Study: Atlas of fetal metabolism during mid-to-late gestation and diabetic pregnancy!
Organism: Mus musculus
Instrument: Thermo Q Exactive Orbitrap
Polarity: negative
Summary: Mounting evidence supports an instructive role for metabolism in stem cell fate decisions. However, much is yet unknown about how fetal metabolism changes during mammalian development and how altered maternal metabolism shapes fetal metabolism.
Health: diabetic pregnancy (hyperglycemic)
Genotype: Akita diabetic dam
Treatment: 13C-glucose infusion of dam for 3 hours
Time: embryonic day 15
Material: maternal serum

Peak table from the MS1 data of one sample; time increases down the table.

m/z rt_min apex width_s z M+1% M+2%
198.916 21.87 1.2e4 221 - - -
333.895 21.93 1.2e4 272 - - -
276.925 21.99 3.2e4 243 - - -
184.892 21.99 2.7e4 153 - - -
182.946 21.99 2.5e4 28 - - -
272.929 21.99 1.4e4 257 - - -
105.036 21.99 1.3e4 345 - - -
272.915 21.99 1.2e4 158 - - -
183.027 22.22 7.0e4 21 - - -
288.069 22.22 1.7e4 232 - - -
182.938 22.28 6.8e4 38 - - -
492.858 22.28 1.6e4 229 - - -
192.974 22.28 1.2e4 261 - - -
198.948 22.33 2.6e4 257 - - -
142.961 22.33 1.3e4 268 - - -
216.914 22.33 1.3e4 158 - - -
243.979 22.39 3.4e4 282 - - -
182.987 22.50 7.9e4 51 - - -
94.969 22.50 1.6e4 45 - - -
141.965 22.50 1.3e4 272 - - -
82.028 22.50 1.3e4 114 - - -
179.055 22.56 5.7e4 359 - - -
114.950 22.56 4.4e4 257 - - -
112.934 22.56 1.8e4 132 - - -
83.023 22.62 3.2e4 37 - - -
182.995 22.62 2.7e4 54 - - -
124.039 22.62 2.6e4 352 - - -
158.974 22.62 1.9e4 261 - - -
95.023 22.62 1.4e4 41 - - -
140.964 22.68 9.9e4 279 - - -
180.957 22.68 7.6e4 282 1 15 -
246.929 22.68 5.5e4 290 - - -
109.039 22.68 4.0e4 48 - - -
182.980 22.68 2.4e4 27 - - -
125.034 22.68 2.0e4 100 - - -
268.070 22.68 1.9e4 185 - - -
182.946 22.68 1.9e4 34 - - -
113.034 22.68 1.9e4 139 - - -
107.023 22.68 1.5e4 31 - - -
134.959 22.68 1.5e4 218 - - -
245.976 22.68 1.3e4 224 - - -
97.039 22.68 1.3e4 145 - - -
182.930 22.73 5.0e4 72 - - -
136.050 22.73 2.4e4 48 - - -
122.034 22.73 1.5e4 76 - - -
312.010 22.79 6.1e4 34 - - -
290.028 22.79 5.7e4 149 - - -
377.981 22.79 2.8e4 27 - - -
312.913 22.79 2.2e4 20 - - -
498.824 22.79 1.7e4 284 - - -
148.050 22.79 1.6e4 48 - - -
134.034 22.79 1.3e4 48 - - -
106.039 22.85 5.0e4 44 - - -
414.843 22.85 4.8e4 277 - - -
272.017 22.85 3.7e4 58 - - -
156.953 22.85 2.1e4 34 - - -
185.024 22.85 1.9e4 65 - - -
316.043 22.85 1.8e4 40 - - -
132.055 22.85 1.4e4 27 - - -
182.942 22.85 1.2e4 20 - - -
311.167 22.90 3.4e5 17 1 18 4
325.183 22.90 3.0e5 17 1 17 -
235.120 22.90 1.7e5 14 1 15 -
297.152 22.90 1.3e5 17 1 20 -
292.191 22.90 9.6e4 17 1 17 -
221.153 22.90 6.3e4 14 - - -
392.861 22.90 6.3e4 270 1 24 -
339.198 22.90 5.9e4 20 - - -
134.971 22.90 5.2e4 277 - - -
194.939 22.90 4.7e4 51 - - -
265.147 22.90 4.4e4 17 - - -
276.196 22.90 3.9e4 17 - - -
291.199 22.90 3.3e4 17 - - -
277.183 22.90 3.3e4 17 - - -
264.159 22.90 2.9e4 23 - - -
248.079 22.90 2.9e4 20 - - -
235.132 22.90 2.8e4 17 - - -
305.214 22.90 2.7e4 14 - - -
253.143 22.90 2.6e4 20 - - -
148.951 22.90 2.4e4 13 - - -
184.989 22.90 2.3e4 23 - - -
299.258 22.90 2.0e4 14 - - -
207.138 22.90 1.7e4 20 - - -
234.149 22.90 1.7e4 20 - - -
420.853 22.90 1.6e4 62 - - -
525.971 22.90 1.4e4 266 - - -
300.902 22.90 1.3e4 34 - - -
94.991 22.96 3.6e5 20 - - -
406.900 22.96 1.6e5 37 1 21 9
189.130 22.96 7.3e4 13 - - -
173.956 22.96 6.3e4 41 1 13 -
490.872 22.96 5.0e4 16 - - -
492.869 22.96 3.9e4 13 - - -
488.875 22.96 2.3e4 16 - - -
226.180 22.96 2.2e4 24 - - -
174.945 22.96 1.7e4 69 - - -
207.010 22.96 1.6e4 17 - - -
195.101 22.96 1.6e4 24 - - -
388.890 22.96 1.5e4 34 - - -
361.258 22.96 1.4e4 24 - - -
